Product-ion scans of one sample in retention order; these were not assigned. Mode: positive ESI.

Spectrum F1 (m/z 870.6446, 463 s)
{184.071, 3}, {687.587, 1}, {751.590, 2}, {810.665, 20}, {811.568, 12}, {812.624, 12}, {813.692, 2}, {814.625, 3}, {814.658, 2}, {870.644, 100}

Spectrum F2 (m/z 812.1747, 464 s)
{184.073, 80}, {629.551, 28}, {750.583, 23}, {753.553, 40}, {753.583, 24}, {787.682, 77}, {788.678, 62}, {809.663, 100}, {810.657, 84}, {812.175, 66}

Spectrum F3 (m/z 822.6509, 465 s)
{184.072, 8}, {626.592, 2}, {652.597, 1}, {750.577, 2}, {750.608, 1}, {763.569, 4}, {776.592, 3}, {809.655, 21}, {810.656, 1}, {822.648, 100}

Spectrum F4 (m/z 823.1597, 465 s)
{184.075, 9}, {626.597, 8}, {652.593, 7}, {750.585, 19}, {751.581, 12}, {776.593, 26}, {777.599, 17}, {809.657, 83}, {810.657, 100}, {823.167, 56}

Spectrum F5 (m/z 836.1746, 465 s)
{652.603, 51}, {653.608, 46}, {776.596, 68}, {777.602, 100}, {836.173, 15}

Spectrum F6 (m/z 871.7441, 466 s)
{184.073, 12}, {813.692, 100}, {871.744, 26}

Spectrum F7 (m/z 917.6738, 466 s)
{652.610, 4}, {776.596, 14}, {816.649, 4}, {835.674, 76}, {917.674, 100}

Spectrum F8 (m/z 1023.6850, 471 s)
{199.132, 40}, {219.173, 3}, {632.518, 2}, {633.525, 4}, {745.581, 2}, {835.669, 16}, {938.657, 2}, {965.662, 2}, {1006.658, 10}, {1023.687, 100}

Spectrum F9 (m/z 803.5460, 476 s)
{184.073, 63}, {185.075, 17}, {186.076, 5}, {413.269, 100}

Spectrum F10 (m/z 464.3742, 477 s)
{74.097, 65}, {149.021, 10}, {341.027, 10}, {342.019, 6}, {343.012, 11}, {429.077, 3}, {447.099, 3}, {447.123, 10}, {447.363, 4}, {464.377, 100}

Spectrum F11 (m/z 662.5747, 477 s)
{289.247, 4}, {301.139, 8}, {337.275, 30}, {339.292, 46}, {363.293, 18}, {365.313, 6}, {627.543, 38}, {645.554, 13}, {645.584, 7}, {662.578, 100}

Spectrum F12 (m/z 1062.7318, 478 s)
{59.063, 3}, {784.630, 5}, {806.668, 7}, {823.691, 4}, {832.688, 4}, {864.663, 2}, {942.592, 4}, {1002.592, 4}, {1002.690, 2}, {1062.746, 100}

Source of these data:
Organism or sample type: Mus musculus
Study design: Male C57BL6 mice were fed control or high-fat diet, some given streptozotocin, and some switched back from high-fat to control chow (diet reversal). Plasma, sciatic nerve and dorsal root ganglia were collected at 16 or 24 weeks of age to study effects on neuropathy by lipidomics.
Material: plasma
Time: 24 weeks of age
Strain: C57BL/6
Treatment: high-fat diet, diet reversed to control
Data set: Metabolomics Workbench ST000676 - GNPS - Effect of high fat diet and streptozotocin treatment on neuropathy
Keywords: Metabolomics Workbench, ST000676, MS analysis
